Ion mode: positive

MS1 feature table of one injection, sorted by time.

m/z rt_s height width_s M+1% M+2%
113.965 83 1.9e1 4 - -
128.954 83 1.6e1 5 - -
268.944 83 1.4e1 7 - -
382.057 84 2.3e1 4 - -
383.047 84 2.4e1 4 - -
127.040 84 1.9e1 8 - -
134.041 85 3.0e1 4 - -
147.078 85 1.6e1 11 - -
124.053 85 1.4e1 5 - -
123.048 85 6.7e1 8 - -
104.058 85 5.0e1 6 - -
101.025 85 1.4e1 3 - -
175.019 86 2.0e1 4 - -
158.958 86 1.5e1 7 - -
263.001 87 3.1e1 7 - -
115.041 87 2.0e1 5 - -
152.052 88 1.4e1 5 - -
450.943 88 4.7e1 4 - -
307.056 88 2.5e1 5 - -
125.025 89 8.4e1 5 - -
141.019 89 8.0e1 3 - -
143.035 89 7.8e1 4 - -
227.008 89 7.3e1 5 - -
222.054 89 6.6e1 4 - -
123.009 89 3.3e1 3 - -
187.018 89 3.3e1 2 - -
247.119 89 5.4e1 2 - -
451.958 89 2.9e1 9 - -
484.987 89 2.1e1 5 - -
439.966 90 6.2e1 4 - -
568.095 90 4.1e1 3 - -
363.529 90 2.2e1 5 - -
116.078 90 1.7e1 3 - -
147.032 90 5.8e1 4 - -
175.022 90 4.5e1 5 - -
189.118 90 4.0e1 3 - -
452.964 90 3.0e1 3 - -
187.107 90 2.9e1 4 - -
248.023 90 2.7e1 5 - -
406.119 91 3.8e1 4 - -
391.953 91 3.5e1 3 - -
442.953 91 3.3e1 3 - -
263.947 91 2.5e1 9 - -
115.045 91 2.0e1 9 - -
148.062 91 2.9e1 3 - -
201.949 91 2.6e1 5 - -
229.148 92 8.4e1 7 - -
202.953 92 1.5e1 5 - -
229.144 92 8.2e1 5 - -
346.105 92 3.8e1 3 - -
256.121 93 4.0e1 4 - -
104.111 93 3.0e1 4 - -
188.089 93 2.3e1 4 - -
381.054 94 4.4e1 4 - -
153.042 94 3.5e1 6 - -
143.957 94 1.4e1 6 - -
104.111 96 2.9e1 10 - -
128.951 96 1.7e1 7 - -
170.084 97 3.0e1 10 - -
148.060 97 1.9e1 5 - -
170.078 98 2.6e1 4 - -
292.120 98 1.8e1 4 - -
158.963 98 3.3e1 7 - -
182.081 99 6.7e1 6 - -
113.968 99 2.6e1 6 - -
514.087 99 1.9e1 3 - -
322.068 99 5.9e1 6 - -
136.077 100 1.9e1 4 - -
277.020 101 2.3e1 3 - -
166.062 102 5.4e1 12 - -
524.162 102 2.4e1 9 - -
128.956 103 2.7e1 14 - -
121.068 103 2.5e1 11 - -
136.073 103 1.8e1 3 - -
143.963 104 1.5e1 4 - -
141.961 106 5.8e1 13 - -
348.056 107 4.3e1 4 - -
158.960 107 3.9e1 12 - -
124.051 107 1.7e1 8 - -
381.052 107 1.6e1 4 - -
645.114 108 3.4e1 4 - -
644.130 108 6.7e1 4 - -
130.970 108 2.7e1 20 - -
696.013 108 2.6e1 4 - -
148.061 109 2.3e1 7 - -
169.012 109 2.5e1 3 - -
673.112 109 1.6e1 3 - -
333.124 110 4.7e1 2 - -
113.038 110 6.3e1 5 - -
816.209 110 4.1e1 4 - -
420.155 110 2.3e1 4 - -
219.040 111 2.4e1 6 - -
524.161 111 4.8e1 3 - -
217.946 111 2.7e1 6 - -
189.952 112 3.4e1 5 - -
594.133 112 2.0e1 3 - -
290.968 112 2.9e1 4 - -
666.011 113 6.3e1 3 - -
119.051 113 5.3e1 5 - -
616.105 113 2.5e1 2 - -
